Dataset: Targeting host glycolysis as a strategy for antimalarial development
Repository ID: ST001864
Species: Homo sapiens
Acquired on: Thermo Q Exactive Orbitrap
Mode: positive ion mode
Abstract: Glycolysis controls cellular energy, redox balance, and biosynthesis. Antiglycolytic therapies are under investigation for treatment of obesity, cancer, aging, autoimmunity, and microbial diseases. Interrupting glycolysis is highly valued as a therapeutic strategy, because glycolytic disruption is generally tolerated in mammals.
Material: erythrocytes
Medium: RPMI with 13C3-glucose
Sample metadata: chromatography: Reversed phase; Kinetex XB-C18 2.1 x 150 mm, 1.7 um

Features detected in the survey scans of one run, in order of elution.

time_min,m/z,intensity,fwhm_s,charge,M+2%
1.53,126.996,2.9e5,2,-,-
1.53,193.978,2.8e5,3,-,-
1.53,252.924,2.8e5,3,-,-
1.53,184.940,2.8e5,4,-,-
1.53,154.967,2.8e5,6,-,-
1.53,202.970,2.8e5,2,-,-
1.53,356.885,1.6e5,3,-,-
1.53,155.974,1.6e5,5,-,-
1.53,170.962,1.4e5,3,-,-
1.53,195.959,1.3e5,4,-,-
1.53,214.950,1.2e5,4,-,-
1.53,133.948,1.1e5,15,-,-
1.53,195.993,7.9e4,9,-,-
1.54,163.965,2.9e5,3,-,-
1.54,140.996,2.8e5,3,-,-
1.54,162.949,2.7e5,3,-,-
1.54,203.931,2.3e5,2,-,-
1.54,235.026,1.2e5,4,-,-
1.54,223.952,1.0e5,5,-,-
1.56,225.951,2.7e5,4,-,-
1.57,136.500,3.0e5,4,-,-
1.57,125.964,2.7e5,3,-,-
1.58,151.941,2.2e5,7,-,-
1.58,133.930,2.2e5,6,-,-
1.59,120.081,3.3e5,18,-,-
1.59,129.514,2.0e5,7,-,-
1.59,330.842,8.4e4,4,-,-
1.60,196.949,1.2e5,9,-,-
1.60,392.842,7.3e4,4,-,-
1.61,197.945,3.3e5,7,-,-
1.61,253.990,3.2e5,4,-,-
1.61,163.940,2.9e5,5,-,-
1.61,153.956,2.4e5,5,-,-
1.61,118.968,2.3e5,11,-,-
1.61,145.954,2.1e5,4,-,-
1.61,258.886,1.1e5,3,-,-
1.61,147.044,8.9e4,6,-,-
1.62,201.008,3.2e5,3,-,-
1.62,221.948,3.0e5,9,-,-
1.62,371.101,3.0e5,4,-,-
1.62,275.889,2.5e5,3,-,-
1.62,312.876,2.3e5,6,-,-
1.62,239.975,2.2e5,11,-,-
1.62,195.175,2.1e5,3,-,-
1.62,237.995,2.0e5,6,-,-
1.62,117.935,1.8e5,6,-,-
1.62,72.938,1.4e5,9,-,-
1.62,313.143,9.9e4,4,-,-
1.62,280.867,7.9e4,4,-,-
1.64,196.952,2.5e5,6,-,-
1.64,225.939,2.1e5,4,-,-
1.64,87.101,2.0e5,9,-,-
1.64,79.046,1.9e5,9,-,-
1.64,210.116,8.8e4,7,-,-
1.64,152.128,5.5e4,4,-,-
1.65,119.004,1.9e5,8,-,-
1.65,239.162,8.3e4,6,-,-
1.65,275.915,6.2e4,6,-,-
1.66,108.001,2.9e5,3,-,-
1.66,191.049,2.5e5,4,-,-
1.66,79.502,2.3e5,23,-,-
1.67,167.143,6.1e4,4,-,-
1.68,183.102,1.4e5,6,-,-
1.69,354.096,2.4e5,6,-,-
1.69,162.022,1.9e5,7,-,-
1.69,396.979,1.8e5,6,-,-
1.69,76.022,9.2e4,4,-,-
1.70,189.956,1.6e5,4,-,-
1.71,361.002,1.8e5,9,-,-
1.71,255.988,8.5e4,8,-,-
1.71,364.011,7.3e4,4,-,-
1.71,324.411,7.1e4,6,-,-
1.71,149.117,6.8e4,9,-,-
1.71,147.044,6.2e4,9,-,-
1.71,285.014,5.5e4,5,-,-
1.72,346.047,2.2e5,6,-,-
1.73,668.085,7.2e4,6,-,-
1.73,183.949,6.0e4,9,-,-
1.73,211.169,4.9e4,4,-,-
1.74,211.962,2.6e5,7,-,-
1.74,122.060,2.1e5,10,-,-
1.74,76.023,1.9e5,6,-,-
1.74,270.980,1.5e5,5,-,-
1.74,324.402,1.4e5,6,-,-
1.74,245.059,7.4e4,5,-,-
1.74,188.023,7.4e4,4,-,-
1.74,231.987,5.9e4,6,-,-
1.74,195.985,5.9e4,6,-,-
1.74,151.959,5.9e4,6,-,-
1.74,242.983,5.7e4,4,-,-
1.75,166.946,1.5e5,10,-,-
1.75,445.120,1.2e5,7,-,-
1.75,161.961,1.1e5,11,-,-
1.75,253.005,5.8e4,4,-,-
1.76,174.992,3.1e5,9,-,-
1.76,207.967,3.0e5,9,-,-
1.76,275.008,2.7e5,4,-,-
1.76,113.009,2.5e5,3,-,-
1.76,205.987,2.4e5,8,-,-
1.76,229.012,2.3e5,5,-,-
1.76,346.038,2.3e5,6,-,-
1.76,202.988,2.2e5,11,-,-
1.76,251.993,2.0e5,3,-,-
1.76,451.034,2.0e5,5,-,-
1.76,133.966,1.6e5,4,-,-
1.76,219.018,1.5e5,3,-,-
1.76,119.018,1.5e5,4,-,-
1.76,229.155,1.4e5,6,-,-
1.76,207.000,1.4e5,8,-,-
1.76,107.050,1.4e5,6,-,-
1.76,177.992,1.4e5,4,-,-
1.76,128.986,1.2e5,4,-,-
1.76,146.996,1.2e5,7,-,-
1.76,107.071,1.2e5,5,-,-
1.76,340.081,1.1e5,8,-,-
1.76,170.013,7.6e4,7,-,-
1.76,147.076,6.9e4,13,-,-
1.76,193.002,5.2e4,5,-,-
1.76,219.174,4.8e4,14,-,-
1.78,187.985,2.2e5,5,-,-
1.78,151.977,1.9e5,4,-,-
1.78,134.979,1.5e5,4,-,-
1.78,291.065,1.3e5,9,-,-
1.78,205.970,1.2e5,4,-,-
1.78,224.973,1.1e5,4,-,-
1.78,315.006,1.1e5,6,-,-
1.79,241.155,2.3e5,14,-,-
1.79,74.062,8.4e4,11,-,-
1.79,119.090,4.7e4,8,-,-
1.80,122.060,2.5e5,3,-,-
1.80,185.117,6.3e4,9,-,-
1.80,107.999,5.5e4,6,-,-
1.81,98.513,3.4e5,8,-,-
1.81,222.113,1.5e5,8,-,-
1.81,137.096,1.3e5,8,-,-
1.81,185.985,1.2e5,11,-,-
1.81,170.097,1.1e5,6,-,-
1.81,126.103,1.1e5,6,-,-
1.81,165.983,1.1e5,11,-,-
1.81,191.164,6.6e4,6,-,-
1.81,132.115,5.6e4,7,-,-
1.81,153.959,4.4e4,13,-,-
1.82,220.003,1.0e5,4,-,-
1.83,197.944,2.1e5,14,-,-
1.83,221.948,1.3e5,20,-,-
1.83,172.956,7.2e4,13,-,-
1.83,237.995,6.3e4,4,-,-
1.83,112.040,5.9e4,6,-,-
1.83,160.097,5.6e4,6,-,-
1.83,191.954,5.4e4,13,-,-
1.83,146.044,5.4e4,9,-,-
1.83,255.963,5.0e4,4,-,-
1.84,340.871,1.8e5,4,-,-
1.84,275.958,1.5e5,4,-,-
1.84,109.001,1.4e5,13,-,-
1.84,317.115,7.0e4,4,-,-
1.84,112.121,5.4e4,6,-,-
1.85,266.027,1.2e5,9,-,-
1.85,264.969,1.1e5,5,-,-
1.85,177.091,1.1e5,9,-,-
1.85,195.993,1.1e5,7,-,-
1.85,103.087,8.8e4,4,-,-
1.86,91.505,1.4e5,26,-,-
1.86,278.080,9.4e4,8,-,-
1.86,117.006,8.8e4,9,-,-
1.86,130.123,8.7e4,12,-,-
1.87,122.060,2.1e5,4,-,-
1.87,99.532,1.2e5,7,-,-
1.87,195.102,9.6e4,13,-,-
1.87,176.976,6.9e4,10,-,-
1.87,167.082,5.1e4,6,-,-
1.87,165.091,4.8e4,4,-,-
1.87,371.315,4.8e4,3,-,-
1.88,303.884,2.0e5,55,-,-
1.88,129.055,4.8e4,6,-,-
1.89,112.076,1.3e5,5,-,-
1.89,350.101,1.2e5,7,-,-
1.89,128.082,8.2e4,9,-,-
1.89,217.159,4.0e4,4,-,-
1.90,161.060,4.9e4,6,-,-
1.90,177.065,4.5e4,4,-,-
1.91,253.990,2.5e5,20,-,-
1.91,108.001,1.6e5,8,-,-
1.91,76.999,1.2e5,20,-,-
1.91,275.889,1.1e5,52,-,-
1.91,196.949,6.1e4,7,-,-
1.91,189.127,5.8e4,4,-,-
1.91,148.039,5.4e4,7,-,-
1.92,120.528,2.4e5,18,-,-
1.92,419.315,9.5e4,16,-,-
1.92,145.988,8.7e4,8,-,-
1.92,137.071,7.7e4,6,-,-
1.93,182.942,7.9e4,18,-,-
1.94,332.562,1.1e5,6,-,-
1.94,164.079,9.3e4,4,-,-
1.94,119.004,8.4e4,4,-,-
1.94,664.115,8.4e4,4,-,-
1.95,89.508,2.0e5,28,-,-
1.95,171.076,8.3e4,7,-,-
1.95,519.138,8.0e4,4,-,-
1.95,170.096,4.7e4,5,-,-
1.95,158.972,4.4e4,5,-,-
1.96,251.069,2.6e5,13,-,-
1.96,97.995,1.3e5,9,-,-
1.96,232.980,1.1e5,39,-,-
1.96,79.046,1.0e5,3,-,-
1.96,127.494,7.8e4,11,-,-
1.96,149.117,7.5e4,11,-,-
1.96,168.077,4.7e4,11,-,-
1.96,115.059,4.1e4,4,-,-
1.98,79.050,1.2e5,14,-,-
1.98,78.014,1.1e5,16,-,-
1.98,73.029,1.0e5,29,-,-
1.98,108.959,1.0e5,5,-,-
1.98,223.988,8.7e4,12,-,-
1.98,178.167,8.5e4,18,-,-
1.98,377.262,7.9e4,8,-,-
1.99,234.019,1.3e5,61,-,-
1.99,116.977,8.5e4,11,-,-
1.99,158.081,8.1e4,15,-,-
1.99,175.148,7.3e4,8,-,-
1.99,225.939,7.2e4,14,-,-
1.99,166.070,3.9e4,6,-,-
2.00,90.508,2.9e5,41,-,-
2.00,363.253,1.0e5,23,-,-
2.00,175.977,9.8e4,23,-,-
2.00,108.001,9.7e4,13,-,-
2.00,138.000,7.9e4,4,-,-
2.00,177.127,4.7e4,6,-,-
2.00,392.287,4.6e4,3,-,-
2.01,98.513,3.4e5,5,-,-
2.02,117.070,6.3e4,10,-,-
2.04,108.045,7.9e4,8,-,-
2.04,114.965,7.7e4,54,-,-
2.05,79.106,1.1e5,6,-,-
2.05,219.054,1.0e5,62,-,-
2.05,102.128,7.7e4,13,-,-
2.05,169.159,7.5e4,6,-,-
2.05,143.034,7.5e4,18,-,-
2.05,164.071,7.1e4,5,-,-
2.06,155.070,8.8e4,15,-,-
2.06,215.126,8.2e4,16,-,-
2.06,161.060,6.0e4,5,-,-
2.07,78.996,7.9e4,7,-,-
2.07,128.082,7.3e4,6,-,-
2.07,99.092,7.3e4,13,-,-
2.07,377.263,7.1e4,7,-,-
2.07,99.034,7.1e4,8,-,-
2.08,110.105,7.9e4,11,-,-
2.08,171.076,6.9e4,10,-,-
2.09,164.079,8.0e4,8,-,-
2.11,322.107,8.7e4,6,-,-
2.11,71.086,6.7e4,7,-,-
2.12,89.941,1.9e5,54,-,-
2.12,176.038,1.7e5,8,-,-
2.12,87.526,1.6e5,19,-,-
2.12,193.987,1.2e5,36,-,-
2.12,136.953,9.5e4,8,-,-
2.12,129.952,9.2e4,55,-,-
2.12,181.988,8.2e4,21,-,-
2.12,146.118,7.5e4,4,-,-
2.12,74.063,7.2e4,15,-,-
2.12,156.102,6.8e4,20,-,-
2.12,139.087,6.2e4,10,-,-
2.12,340.871,6.2e4,4,-,-
2.13,236.939,1.6e5,50,-,-
2.13,145.930,9.1e4,40,-,-
2.13,149.045,8.4e4,19,-,-
2.13,173.081,7.8e4,3,-,-
2.13,149.117,7.1e4,5,-,-
2.15,81.020,1.4e5,4,-,-
2.15,122.020,8.3e4,53,-,-
2.15,245.078,7.5e4,15,-,-
2.16,167.082,7.2e4,24,-,-
2.16,96.962,7.0e4,26,-,-
2.17,519.138,6.8e4,9,-,-
2.17,303.058,6.6e4,4,-,-
2.18,161.012,1.7e5,37,-,-
2.18,217.957,1.2e5,51,-,-
2.18,101.051,1.1e5,18,-,-
2.18,142.991,8.8e4,53,-,-
2.18,163.148,6.9e4,8,-,-
2.19,179.972,1.3e5,19,-,-
2.19,79.007,1.1e5,18,-,-
2.19,166.070,9.5e4,12,-,-
2.19,163.060,7.9e4,4,-,-
2.19,124.076,7.1e4,8,-,-
2.19,128.082,6.8e4,12,-,-
2.20,129.055,9.1e4,42,-,-
2.20,111.092,8.4e4,9,-,-
2.20,105.935,6.9e4,5,-,-
2.20,110.105,6.5e4,8,-,-
2.20,120.056,5.9e4,6,-,-
2.21,127.123,8.0e4,15,-,-
2.21,77.071,7.8e4,17,-,-
2.21,138.066,7.3e4,7,-,-
2.21,126.103,6.1e4,4,-,-
2.21,171.113,5.9e4,10,-,-
2.23,258.887,2.0e5,54,-,-
2.23,233.113,1.2e5,5,-,-
2.23,112.956,1.0e5,53,-,-
2.24,79.042,1.1e5,18,-,-
2.24,132.115,8.2e4,23,-,-
2.24,185.092,7.4e4,20,-,-
2.25,131.113,6.6e4,5,-,-
2.26,213.923,9.4e4,17,-,-
2.26,79.520,7.4e4,5,-,-
2.26,164.071,7.0e4,16,-,-
2.27,173.081,7.9e4,31,-,-
2.29,187.960,9.4e4,53,-,-
2.29,149.117,6.1e4,6,-,-
2.30,246.977,9.9e4,12,-,-
2.30,190.988,8.4e4,6,-,-
2.30,223.988,8.1e4,18,-,-
2.30,161.961,7.7e4,12,-,-
2.30,274.972,7.4e4,6,-,-
2.30,241.884,7.4e4,5,-,-
2.30,149.961,7.2e4,8,-,-
2.30,209.190,6.8e4,11,-,-
2.30,117.070,6.5e4,12,-,-
2.31,164.079,8.2e4,12,-,-
2.31,160.097,7.5e4,16,-,-
2.33,156.102,6.6e4,12,-,-
2.33,201.123,5.6e4,5,-,-
2.34,127.514,7.6e4,5,-,-
2.34,146.118,6.7e4,9,-,-
2.34,115.059,5.3e4,3,-,-
2.34,109.077,5.1e4,5,-,-
2.35,117.006,6.9e4,6,-,-
2.35,118.050,6.0e4,8,-,-
2.37,286.958,5.3e4,8,-,-
2.39,79.029,3.3e5,6,-,-
2.39,158.003,8.2e4,32,-,-
2.39,303.058,8.1e4,29,-,-
2.39,88.005,7.1e4,27,-,-
2.39,519.139,7.0e4,29,-,-
2.39,219.174,6.7e4,8,-,-
2.39,139.087,6.3e4,37,-,-
2.40,163.965,2.5e5,54,-,-
2.40,145.955,2.4e5,45,-,-
2.40,118.943,2.2e5,11,-,-
2.40,140.996,2.2e5,57,-,-
2.40,136.953,1.2e5,32,-,-
2.40,114.957,1.1e5,51,-,-
2.40,105.935,7.5e4,6,-,-
2.40,181.086,7.5e4,21,-,-
2.40,209.964,7.4e4,7,-,-
2.40,149.117,7.2e4,6,-,-
2.40,188.979,6.7e4,19,-,-
2.40,99.092,6.6e4,31,-,-
2.40,163.148,6.2e4,33,-,-
2.40,110.105,6.0e4,8,-,-
2.40,175.112,6.0e4,21,-,-
2.41,158.972,9.6e4,53,-,-
2.41,102.128,7.8e4,27,-,-
2.43,119.082,8.9e4,29,-,-
2.43,180.946,8.3e4,6,-,-
2.43,419.315,7.3e4,31,-,-
2.44,126.103,7.9e4,31,-,-
2.44,266.233,7.1e4,35,-,-
2.45,143.070,6.2e4,6,-,-
2.45,195.138,6.1e4,5,-,-
2.46,201.008,3.3e5,44,-,-
2.47,100.015,1.9e5,29,-,-
2.47,146.118,7.6e4,17,-,-
2.49,77.071,6.4e4,8,-,-
2.50,79.037,8.5e4,16,-,-
2.50,613.159,8.2e4,19,-,-
2.50,257.247,7.6e4,6,-,-
2.50,104.043,7.2e4,5,-,-
2.52,159.065,5.9e4,7,-,-
2.53,145.069,8.0e4,16,-,-
2.56,308.081,1.3e5,18,-,-
2.56,175.977,8.4e4,14,-,-
2.56,195.931,7.1e4,14,-,-
2.56,161.060,6.9e4,18,-,-
2.56,149.961,6.5e4,9,-,-
2.56,162.968,6.0e4,4,-,-
2.57,187.917,1.1e5,20,-,-
2.57,185.984,1.0e5,42,-,-
2.57,139.963,9.8e4,54,-,-
2.57,79.520,9.2e4,22,-,-
2.57,163.060,8.0e4,25,-,-
2.57,81.020,7.8e4,3,-,-
2.57,135.970,7.2e4,35,-,-
2.57,96.962,6.2e4,5,-,-
2.57,243.922,5.5e4,7,-,-
2.57,154.061,4.9e4,5,-,-
2.58,131.123,6.9e4,10,-,-
2.58,156.102,5.3e4,6,-,-
2.59,150.014,6.2e4,23,-,-
2.60,167.090,3.1e5,27,-,-
2.60,193.144,5.8e4,12,-,-
2.60,241.884,5.5e4,5,-,-
2.61,82.538,6.4e4,11,-,-
2.61,128.082,6.2e4,19,-,-
2.61,116.090,5.0e4,6,-,-
2.62,121.084,2.8e5,24,-,-
2.62,157.170,8.3e4,24,-,-
2.62,167.082,5.5e4,6,-,-
